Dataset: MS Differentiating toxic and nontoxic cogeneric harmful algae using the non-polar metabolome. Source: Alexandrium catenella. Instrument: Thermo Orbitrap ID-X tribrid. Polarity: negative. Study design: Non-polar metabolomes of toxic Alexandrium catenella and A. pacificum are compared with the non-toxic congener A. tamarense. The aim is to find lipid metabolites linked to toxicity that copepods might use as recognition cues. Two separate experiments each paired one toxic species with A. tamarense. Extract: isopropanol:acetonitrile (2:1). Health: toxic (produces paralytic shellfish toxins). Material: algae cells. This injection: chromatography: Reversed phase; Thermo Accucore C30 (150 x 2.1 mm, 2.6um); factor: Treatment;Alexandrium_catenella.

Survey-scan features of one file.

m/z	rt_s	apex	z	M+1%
647.500	275	4.7e5	1	46
769.468	275	1.6e5	1	54
790.561	275	8.4e4	-	-
827.510	275	8.1e4	1	70
592.494	276	2.6e5	1	40
965.492	276	1.3e5	-	-
1502.086	276	2.7e5	1	93
909.517	276	2.1e5	1	52
683.477	276	1.3e5	-	-
401.005	276	1.1e5	-	-
790.532	277	2.2e5	1	44
612.476	277	1.9e5	1	38
576.499	277	1.3e5	1	44
569.022	277	1.1e5	-	-
745.030	277	9.0e4	-	-
431.016	277	8.6e4	-	-
1132.627	277	3.7e5	1	65
736.483	277	2.1e5	1	41
1840.191	277	1.5e5	1	67
981.524	277	1.4e5	1	68
1466.973	277	8.4e4	-	-
463.023	277	8.2e4	-	-
701.023	277	8.0e4	-	-
798.610	278	3.3e5	1	40
807.483	278	3.0e5	1	56
830.564	278	1.6e5	1	59
1200.615	278	9.5e4	1	67
823.550	278	9.3e4	-	-
578.479	279	2.7e5	1	41
690.493	279	1.5e5	-	-
727.496	279	1.5e5	1	43
867.546	279	1.4e5	1	50
789.529	279	9.2e4	-	-
605.494	279	1.7e5	1	46
892.541	279	1.1e5	1	60
913.535	279	9.1e4	-	-
1135.349	279	9.1e4	-	-
852.584	280	1.2e5	1	55
850.577	280	1.1e5	-	-
901.566	280	1.0e5	-	-
